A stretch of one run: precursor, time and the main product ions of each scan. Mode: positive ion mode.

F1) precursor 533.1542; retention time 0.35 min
362.097 100
272.065 58
353.092 48
191.038 45
281.070 40
263.061 32
200.043 27
182.033 23
279.038 23
321.050 18
344.087 13
261.028 11
363.099 8
363.060 8
332.087 7
273.064 6
381.068 6
354.088 5

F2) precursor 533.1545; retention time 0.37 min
362.096 100
191.038 44
272.065 42
353.090 36
200.043 27
263.059 23
182.033 20
344.087 16
281.069 12
321.050 12
261.031 9
279.038 8
363.099 7
332.086 7
381.070 6
363.059 5
323.081 5
161.028 4

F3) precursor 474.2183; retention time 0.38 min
132.101 100
86.096 44
132.077 15
127.037 8
163.057 7
133.105 5
133.059 5
134.048 4
145.054 3
92.043 3
91.039 3
116.029 3
134.072 3
220.024 2
85.034 2

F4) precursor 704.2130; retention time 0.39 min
365.105 100
362.096 36
163.060 14
366.109 7
325.113 7
353.092 5
145.050 5
272.065 3
363.099 3

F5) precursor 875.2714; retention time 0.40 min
362.096 100
533.155 11
363.098 8
533.656 5
353.092 3

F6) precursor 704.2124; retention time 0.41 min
365.105 100
362.097 33
163.060 14
366.109 7
325.113 6
353.091 5
145.049 5
272.064 3
363.097 3

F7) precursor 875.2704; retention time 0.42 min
362.097 100
533.156 11
363.098 7
533.658 4
353.092 3
364.093 2
534.158 2

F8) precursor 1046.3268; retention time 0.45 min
362.098 100
533.154 58
533.657 17
365.106 14
363.099 7
534.155 7
163.060 7
325.114 6
366.113 3
364.088 2
534.659 2
353.093 2
360.151 2

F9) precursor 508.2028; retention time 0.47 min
120.081 100
166.087 80
365.102 14
121.085 8
149.058 6
167.090 5
145.048 4
103.051 3
131.046 3
138.055 2
147.047 2

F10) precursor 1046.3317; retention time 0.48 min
362.097 100
533.153 33
365.106 19
533.660 15
534.156 7
363.100 6
325.113 6
343.125 5
163.061 4

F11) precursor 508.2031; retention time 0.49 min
120.081 100
166.086 80
149.061 12
121.083 8
167.089 7
365.107 7
131.048 4
103.052 3
163.061 2
138.052 2
145.050 2
107.048 2

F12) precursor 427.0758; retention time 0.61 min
279.039 100
261.029 58
321.047 27
170.996 23
177.008 21
237.025 20
262.033 19
219.016 19
185.010 19
213.004 16
195.017 11
194.999 10
366.111 9
301.048 8
189.005 8
153.010 8
201.910 8
101.064 7

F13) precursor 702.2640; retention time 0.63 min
362.097 100
163.061 33
365.105 28
353.091 17
145.050 15
325.114 13
357.211 12
281.074 9
363.096 7
343.127 6
272.060 4
321.047 4
191.042 4
344.084 3
263.058 3
240.134 3
91.039 3
533.158 2

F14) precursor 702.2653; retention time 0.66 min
362.097 100
163.060 35
353.090 24
365.102 21
325.112 11
357.211 11
145.049 11
343.124 10
272.065 10
281.072 7
263.061 5
182.033 4
344.093 3
240.133 2
363.106 2
129.098 2
127.041 2
204.082 2

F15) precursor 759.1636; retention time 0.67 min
483.103 100
279.040 44
603.151 38
321.050 33
435.060 32
484.104 26
417.044 19
419.046 16
261.029 13
393.071 13
365.100 12
280.044 11
437.059 10
604.150 10
340.017 9
436.051 8
441.088 7
723.180 6

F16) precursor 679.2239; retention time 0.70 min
365.107 100
337.104 13
321.051 10
366.110 10
261.026 9
381.082 7
362.098 5
279.038 5
435.231 5
386.052 4
367.109 4
320.906 4
376.020 3
389.002 3
365.175 3
207.111 3
441.480 3
332.030 3

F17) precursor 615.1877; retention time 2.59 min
337.105 100
301.070 26
338.108 24
325.056 4
279.093 3
339.117 3
302.989 3
397.437 3
226.024 3
241.099 3
335.185 2
167.022 2
348.392 2
204.039 2
451.317 2

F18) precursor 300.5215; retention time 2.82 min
197.104 100
214.130 78
138.064 14
175.115 13
285.199 13
112.085 13
169.137 11
220.883 10
155.082 10
97.079 9
220.932 9
198.104 8
135.073 8
211.060 8
115.119 8
130.089 8
104.051 7
229.089 7

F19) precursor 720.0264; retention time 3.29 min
183.150 100
382.252 52
211.147 52
575.922 42
576.263 41
477.223 38
272.135 37
576.599 34
693.797 29
588.353 27
431.296 26
199.072 26
421.201 25
591.273 25
254.161 24
364.253 24
112.086 24
255.107 23

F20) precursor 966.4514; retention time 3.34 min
966.443 100
326.171 99
540.269 63
231.098 61
310.175 56
655.329 51
560.252 51
542.244 47
473.229 47
213.089 37
243.134 35
330.163 35
439.215 31
524.237 31
327.171 26
344.180 26
637.318 25
413.210 25

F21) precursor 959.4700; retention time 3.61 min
286.176 100
211.143 24
183.149 22
287.179 15
189.122 8
385.248 6
184.151 5
858.919 4
212.143 4
888.425 4
898.479 3
858.385 3
858.635 3
809.633 3
729.364 2
815.469 2
887.687 2
859.150 2

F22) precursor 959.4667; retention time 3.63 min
286.176 100
211.145 26
183.150 17
189.120 14
287.181 13
858.909 7
859.145 6
858.660 6
385.247 6
858.401 5
212.150 5
830.378 4
297.118 4
184.150 4
752.335 4
784.114 4
170.053 4
773.834 3

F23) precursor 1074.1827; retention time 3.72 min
286.177 100
211.146 23
287.179 13
183.147 12
979.139 7
845.372 7
979.802 6
846.358 6
622.037 6
213.083 6
845.737 5
939.772 5
979.464 5
979.508 5
812.713 5
389.148 5
546.837 5
243.101 5

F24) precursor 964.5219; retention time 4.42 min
226.119 100
507.226 62
964.525 52
339.201 42
906.990 35
198.124 32
906.489 29
328.169 26
732.336 23
960.473 23
454.267 22
508.220 22
656.383 21
845.421 21
907.493 19
850.948 18
341.146 17
229.152 17

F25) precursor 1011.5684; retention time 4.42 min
268.166 100
226.117 79
367.233 53
169.096 48
883.498 43
770.413 39
566.329 36
410.244 33
677.401 33
884.504 32
776.470 32
411.225 31
780.449 31
340.170 31
453.244 30
780.940 29
829.999 29
211.142 28

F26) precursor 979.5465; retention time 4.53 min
226.118 100
169.095 68
566.324 40
410.237 38
974.011 31
340.161 29
453.245 25
973.501 25
339.236 24
770.414 24
776.474 20
268.162 19
829.980 18
883.509 18
177.101 18
572.332 17
676.449 17
226.152 17

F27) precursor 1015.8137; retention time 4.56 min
325.186 100
396.223 91
169.134 71
197.126 70
143.117 54
509.308 54
622.392 51
973.536 51
211.143 46
862.476 44
729.402 42
282.182 34
735.478 33
572.324 33
252.108 32
268.165 31
426.232 31
566.319 30

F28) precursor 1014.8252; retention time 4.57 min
325.187 100
396.225 78
169.133 77
205.120 67
183.149 57
280.166 54
197.126 52
298.175 51
230.113 48
143.118 46
509.306 44
211.145 39
426.232 36
863.486 32
110.072 31
622.385 31
572.327 30
572.828 30

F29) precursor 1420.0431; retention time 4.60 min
310.213 100
183.150 82
213.160 56
354.176 51
423.297 48
1420.039 44
226.117 40
1415.062 39
211.143 36
185.164 34
1415.314 30
1415.816 27
1415.544 27
424.297 23
1414.806 21
552.317 20
395.305 20
1144.662 19

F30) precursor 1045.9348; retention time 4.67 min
226.118 100
410.239 48
211.144 40
268.165 37
453.246 36
776.459 30
183.151 27
169.133 25
473.237 25
367.232 24
1038.049 24
198.123 24
584.308 24
318.143 23
169.095 22
883.504 21
1037.552 20
340.163 20

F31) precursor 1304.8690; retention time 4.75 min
136.074 100
332.160 75
245.130 60
339.204 56
159.091 51
226.116 45
431.230 36
333.163 34
233.127 32
423.169 29
217.133 28
598.300 28
761.372 27
261.124 25
1026.152 25
502.259 25
373.189 25
242.148 24

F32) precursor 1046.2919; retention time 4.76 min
136.075 100
217.132 95
226.118 88
332.158 67
211.144 51
268.163 46
245.130 46
339.203 44
159.092 38
233.124 33
333.157 33
188.072 33
242.149 33
205.098 32
453.240 32
315.147 32
578.300 31
261.125 28

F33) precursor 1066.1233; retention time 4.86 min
226.119 100
584.308 52
410.240 48
453.248 45
211.143 43
340.165 40
584.806 39
473.240 37
183.149 35
367.233 35
245.129 34
268.165 34
282.182 33
169.095 32
578.298 30
889.552 27
217.135 27
566.331 27

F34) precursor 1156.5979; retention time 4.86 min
226.118 100
268.165 43
340.164 36
183.150 35
129.102 31
244.164 31
211.147 28
453.249 27
687.384 26
437.215 26
436.252 26
1145.621 25
584.314 23
282.182 20
566.327 20
687.904 20
115.087 19
344.197 19

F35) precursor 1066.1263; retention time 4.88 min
226.119 100
473.240 65
211.144 56
340.164 56
584.307 48
410.241 48
217.134 45
183.147 42
244.165 42
889.550 41
578.297 38
584.803 38
245.128 33
261.124 32
198.125 31
268.164 29
233.129 28
453.248 27

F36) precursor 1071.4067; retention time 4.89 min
226.118 100
244.163 58
584.306 57
211.145 52
340.161 46
217.131 42
183.151 38
584.809 33
136.077 33
465.212 30
245.129 28
344.199 24
890.406 24
578.305 24
965.117 24
268.164 22
318.148 22
942.496 22

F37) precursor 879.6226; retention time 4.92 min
226.118 100
211.145 54
183.148 51
323.173 37
354.173 28
511.288 25
507.225 20
436.253 19
198.123 18
200.135 18
327.167 17
226.157 17
212.143 16
227.117 15
136.074 15
339.206 14
110.070 14
325.188 14

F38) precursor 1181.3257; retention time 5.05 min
226.118 100
341.182 47
436.254 34
323.171 34
183.148 34
211.143 28
342.185 18
198.124 18
1059.609 17
511.284 16
227.124 16
905.481 15
598.294 14
624.367 14
309.155 13
697.372 13
533.308 12
470.243 12

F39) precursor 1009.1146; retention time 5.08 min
226.118 100
183.149 43
211.145 33
436.255 26
198.124 21
268.166 17
341.182 17
323.172 16
453.245 15
624.375 14
511.286 13
227.120 13
598.300 13
340.163 12
197.129 12
169.132 12
354.180 12
470.242 11

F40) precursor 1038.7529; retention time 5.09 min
226.119 100
183.148 56
211.144 54
198.123 33
323.174 22
436.252 22
226.154 20
169.096 20
453.241 19
268.166 18
578.298 16
120.080 15
327.167 15
511.288 15
217.134 14
410.241 13
318.144 13
169.130 13

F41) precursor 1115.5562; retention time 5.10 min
226.118 100
211.145 48
183.147 38
198.122 31
436.255 27
453.243 19
327.166 19
245.128 18
323.174 16
410.239 14
233.129 14
217.136 14
169.132 13
268.168 13
776.463 13
318.141 13
473.237 13
354.177 12

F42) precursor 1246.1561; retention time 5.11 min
226.119 100
211.143 51
183.150 40
624.372 30
367.236 30
436.254 29
268.163 27
473.235 27
572.328 25
354.178 24
226.153 24
410.239 24
340.164 23
169.096 22
198.124 21
566.321 21
339.206 21
511.284 21

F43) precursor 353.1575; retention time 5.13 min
353.157 100
337.211 5
287.080 4
203.007 4
232.967 4
241.098 4
234.947 4
178.009 4
125.087 4
181.100 4
157.018 3
273.107 3
149.008 3
132.971 3
158.976 3
237.160 3
183.076 3

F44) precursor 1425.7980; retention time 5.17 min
226.118 100
436.255 90
211.144 46
598.301 41
511.287 33
408.257 31
470.241 27
624.374 26
183.151 26
309.154 23
323.171 22
1059.615 21
721.423 21
625.374 20
640.874 19
698.378 19
640.372 18
893.493 18

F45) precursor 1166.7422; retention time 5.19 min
226.118 100
211.144 46
323.168 35
183.148 34
624.370 33
436.254 32
426.235 25
1059.614 25
1143.638 24
598.302 22
511.288 20
640.369 19
640.878 19
470.245 18
110.072 17
946.543 16
453.243 16
753.446 16

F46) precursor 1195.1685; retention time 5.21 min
226.118 100
268.128 58
286.139 53
183.149 51
436.253 50
399.224 42
211.145 39
381.214 37
323.170 36
1059.613 29
511.286 29
598.302 25
1060.600 25
1143.654 24
354.175 24
470.245 22
624.371 21
371.231 21

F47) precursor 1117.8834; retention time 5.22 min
226.119 100
211.144 42
183.151 33
282.180 29
323.174 27
437.257 26
129.102 25
436.252 23
340.159 19
261.122 19
367.237 19
410.239 18
862.470 17
268.165 17
340.180 17
342.192 17
198.126 16
86.099 16

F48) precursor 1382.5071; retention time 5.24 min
1363.723 100
1364.729 79
268.167 72
410.239 60
578.301 60
367.233 60
566.329 58
226.119 54
480.319 54
736.367 48
1284.688 47
453.241 45
1167.595 44
1285.699 41
169.098 38
473.239 38
584.316 37
211.144 37

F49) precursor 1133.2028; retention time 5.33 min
226.117 100
211.143 75
183.148 62
453.243 32
217.132 30
436.256 29
460.219 27
323.169 26
282.179 25
249.158 25
309.154 25
245.129 24
354.176 22
136.073 22
268.167 22
624.397 21
473.231 21
1059.617 19

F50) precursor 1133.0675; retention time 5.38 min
226.118 100
183.150 52
211.147 39
436.256 35
410.240 30
339.202 26
323.172 24
480.317 23
268.165 21
367.233 21
136.077 20
863.477 19
198.127 17
453.239 16
511.279 14
115.084 14
344.196 14
197.133 14

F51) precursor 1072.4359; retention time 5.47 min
183.149 100
226.118 98
211.142 67
198.123 47
354.180 44
159.090 39
470.238 38
282.181 34
511.290 33
323.171 32
452.285 31
624.369 31
436.254 30
507.222 29
327.166 29
280.165 29
226.152 28
242.149 28

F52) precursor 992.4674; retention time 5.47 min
226.117 100
183.150 57
354.179 37
211.142 30
624.366 23
169.134 23
226.152 20
198.125 19
905.486 18
323.171 18
535.311 17
115.088 17
101.073 16
217.134 16
511.287 16
436.250 15
675.373 15
426.239 15

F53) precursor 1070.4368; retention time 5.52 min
226.119 100
323.171 39
198.123 35
436.256 35
624.370 26
327.166 25
598.302 23
305.160 22
183.148 22
640.375 22
572.327 22
511.280 21
354.178 19
946.527 17
484.791 16
356.190 16
205.116 16
252.113 15

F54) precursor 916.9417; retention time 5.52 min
226.116 100
436.250 42
198.126 35
211.146 33
507.222 29
183.148 27
624.375 24
120.082 22
327.167 22
625.369 21
243.144 20
440.253 20
453.241 20
354.179 19
323.172 19
598.293 19
245.128 19
511.298 18

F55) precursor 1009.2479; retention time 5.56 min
226.116 100
183.148 47
211.144 25
198.124 25
197.129 20
245.131 20
453.246 20
367.233 19
624.364 18
572.324 18
890.548 17
454.247 16
683.378 15
388.163 15
341.170 15
549.344 14
344.189 14
195.111 13

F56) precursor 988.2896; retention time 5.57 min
226.119 100
183.153 45
198.124 35
323.173 34
453.246 34
211.144 32
640.367 31
436.253 30
624.381 29
697.379 27
396.223 26
110.072 24
631.883 23
410.243 22
243.142 21
337.150 21
421.279 21
197.129 20

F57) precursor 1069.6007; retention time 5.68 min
226.119 100
211.143 34
183.147 28
436.251 27
323.168 26
422.244 22
640.359 19
507.223 19
169.095 18
552.315 18
598.330 17
1059.638 17
309.152 16
923.502 15
470.244 15
487.269 15
1060.621 15
527.308 15

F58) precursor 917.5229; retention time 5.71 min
226.118 100
211.142 37
183.149 31
507.229 27
624.369 27
197.127 22
212.138 20
436.256 17
697.381 17
323.169 17
84.042 17
574.837 16
812.445 16
493.266 16
598.311 15
309.149 15
181.099 14
467.236 14

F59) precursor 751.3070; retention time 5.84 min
437.191 100
438.197 33
586.971 4
528.613 4
720.200 4
291.010 4
337.096 3
342.912 3
439.202 3
696.995 3
519.045 3
548.835 3
152.071 3
691.793 3
364.030 3
542.113 3
695.030 3
95.095 3

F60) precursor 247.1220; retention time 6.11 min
247.125 100
211.102 77
230.111 72
229.116 61
175.032 54
215.019 44
105.039 44
119.013 43
215.060 43
179.022 37
205.059 37
102.970 34
172.952 33
217.273 32
81.068 32

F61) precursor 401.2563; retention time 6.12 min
265.132 100
247.121 39
283.146 21
266.138 20
229.113 19
211.100 14
249.155 8
179.000 6
276.951 6
220.088 5
269.023 5
318.091 5
216.086 5
197.021 5
248.141 5
307.146 5
327.036 5
262.980 5

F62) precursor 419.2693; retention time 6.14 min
265.133 100
247.122 38
283.140 25
229.112 23
211.102 11
266.137 8
212.109 8
247.094 7
195.047 6
264.992 6
230.127 6
238.971 6
247.948 5
270.077 5
140.995 5
167.024 5
319.191 5
304.051 5

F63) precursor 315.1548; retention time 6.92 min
275.152 100
293.165 25
257.144 23
149.060 15
239.131 12
276.156 9
271.096 6
106.038 5
311.169 5
95.087 4
189.012 4
219.174 4
253.088 4
240.131 4
205.066 3
161.109 3
176.978 3
105.033 3

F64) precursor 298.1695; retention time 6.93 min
275.154 100
293.161 48
239.134 19
257.141 12
279.148 9
145.000 7
277.180 6
276.158 6
125.997 6
119.064 6
130.085 6
159.117 5
145.074 5
147.122 5
187.036 5
253.116 4
216.045 4
296.170 4

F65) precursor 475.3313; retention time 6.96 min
275.152 100
293.164 37
257.141 28
239.135 13
276.159 12
311.172 7
294.168 4
275.227 3
457.318 3
295.158 3

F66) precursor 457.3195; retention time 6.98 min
275.153 100
293.164 39
257.141 23
239.130 14
276.154 12
277.186 6
294.164 5
311.176 5
258.145 2
316.182 2

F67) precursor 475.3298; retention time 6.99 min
275.152 100
293.166 35
257.142 20
239.131 19
276.157 18
457.324 5
258.151 4
318.975 4
475.324 4
273.133 4
311.171 4
294.179 4
254.906 3
279.035 3
166.059 3
277.153 3
473.277 3
277.193 3

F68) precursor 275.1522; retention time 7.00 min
275.154 100
257.144 27
239.133 22
240.132 6
273.186 4
223.150 4
79.052 3
258.142 3
165.043 3
149.058 3
254.191 3
233.105 3
128.989 2
205.074 2
259.134 2
133.017 2
211.085 2
186.184 2

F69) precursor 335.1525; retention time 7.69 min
317.179 100
170.994 25
140.983 20
174.991 17
333.154 15
318.182 15
191.003 15
131.001 13
281.107 13
225.040 13
114.968 12
172.987 11
189.004 11
149.006 10
157.014 10
158.986 10
197.023 10
188.988 9

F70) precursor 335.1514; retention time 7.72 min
317.177 100
131.000 34
174.990 32
170.996 31
189.006 29
156.975 27
161.013 24
153.992 22
167.006 22
157.015 21
187.026 17
318.186 17
201.007 16
172.987 16
205.018 16
178.983 15
140.982 15
241.059 15

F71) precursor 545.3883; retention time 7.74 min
335.191 100
317.179 61
336.196 21
318.183 13
353.199 9
337.197 5
339.223 4
319.175 4
431.336 4
184.068 4
375.132 4
354.197 3
95.091 3
172.990 3
364.091 3
528.470 3
178.029 3
228.031 3

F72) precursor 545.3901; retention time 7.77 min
335.188 100
317.176 61
336.192 16
318.180 12
140.068 9
205.026 7
184.061 7
335.264 5
319.222 5
369.983 4
358.213 4
337.211 4
273.176 3
394.218 3
201.082 3
272.978 3
113.060 3
149.009 3

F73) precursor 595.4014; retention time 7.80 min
335.188 100
317.179 46
337.200 15
318.180 13
173.007 10
412.301 10
314.301 9
433.020 9
231.024 8
273.073 8
247.018 7
221.157 7
317.333 6
327.238 6
355.262 6
200.078 6
319.144 6
427.317 6

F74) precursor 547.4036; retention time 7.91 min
311.190 100
329.202 99
293.182 34
312.190 32
330.199 14
430.329 6
294.183 5
100.956 5
331.205 5
315.181 5
186.946 5
217.202 5
200.957 4
305.214 4
313.190 4
379.277 4
331.234 4
315.300 4

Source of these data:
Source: Homo sapiens
MS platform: maXis
Run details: clinical group: healthy; method: positive ESI, C18 RP-UPLC, maXis Impact, 10 uL injection; extract: methanol-water (4:1); material: breast milk
Accession: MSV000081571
